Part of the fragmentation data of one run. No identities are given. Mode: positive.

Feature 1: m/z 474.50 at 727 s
strong (>30%): 147.066 207.031 209.119 221.083 226.181 251.128 341.021 342.027 343.018 358.157 359.159 429.090 430.292 445.123 446.124 453.209 457.182 462.155

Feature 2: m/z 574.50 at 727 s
strong (>30%): 315.134 355.264 356.291 373.274 374.301 412.285 430.294 448.308 449.304 465.326 551.261 554.319 555.279 563.227 563.290 564.301 568.351 570.305

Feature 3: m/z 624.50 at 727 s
strong (>30%): 266.172 355.068 369.142 385.114 414.300 432.309 450.319 605.308 607.298 610.183 611.178 612.182 616.362
medium (5-30%): 337.111 386.115 399.322 415.302 606.298

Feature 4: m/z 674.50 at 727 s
strong (>30%): 315.135 650.323 651.336 652.331 653.328 660.408 661.265 664.303 665.289 667.334
medium (5-30%): 369.140 385.114 429.083 629.227 654.343 662.293 668.360 669.274

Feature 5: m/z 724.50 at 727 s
strong (>30%): 369.144 385.118 386.119 703.203 710.174 721.219
medium (5-30%): 337.114 387.114 499.112 515.112 704.214 705.237 707.268 711.171 712.161 713.369 715.293 721.348

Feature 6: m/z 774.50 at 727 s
strong (>30%): 731.690
medium (5-30%): 481.409 732.703 751.321 755.371 758.192 758.374 759.215 760.219 761.387 762.229 764.111 765.385 766.246 767.381 768.370 769.362 771.391

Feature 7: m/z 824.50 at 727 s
strong (>30%): 731.689 777.692 809.395 810.380
medium (5-30%): 778.714 788.390 804.401 805.310 806.422 808.444 811.411 813.402 815.432 819.451 820.330 820.438 821.350 821.448

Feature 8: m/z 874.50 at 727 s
strong (>30%): 577.513 579.521 834.430 853.389 853.548 854.420 855.318 856.478 858.183 860.345 860.446 861.379 863.381 864.583 865.497 866.515 867.445 870.480

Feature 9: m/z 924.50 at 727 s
strong (>30%): 902.121 905.044 905.292 906.460 908.956 910.554 911.412 911.588 911.703 912.530 913.009 913.350 915.366 915.446 918.428 919.438 920.196 920.535

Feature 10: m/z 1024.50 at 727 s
strong (>30%): 274.092 366.138 1003.540 1004.495 1006.032 1006.459 1006.692 1007.429 1008.192 1008.426 1010.517 1012.483 1013.587 1014.565 1015.506 1019.527 1020.555 1021.510

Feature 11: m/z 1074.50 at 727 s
strong (>30%): 204.085 274.091 292.098 366.137 657.231 1045.246 1046.254 1052.186 1055.296 1057.433 1058.148 1058.878 1062.595 1063.559 1065.547 1069.486 1070.480 1072.741

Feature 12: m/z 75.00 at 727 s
strong (>30%): 59.048
medium (5-30%): 53.002 53.039 55.057 56.063 60.050 61.028 69.044 70.063 72.080
weak (<5%): 61.038 62.032

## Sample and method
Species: Homo sapiens
Mass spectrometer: TripleTOF 5600+
Study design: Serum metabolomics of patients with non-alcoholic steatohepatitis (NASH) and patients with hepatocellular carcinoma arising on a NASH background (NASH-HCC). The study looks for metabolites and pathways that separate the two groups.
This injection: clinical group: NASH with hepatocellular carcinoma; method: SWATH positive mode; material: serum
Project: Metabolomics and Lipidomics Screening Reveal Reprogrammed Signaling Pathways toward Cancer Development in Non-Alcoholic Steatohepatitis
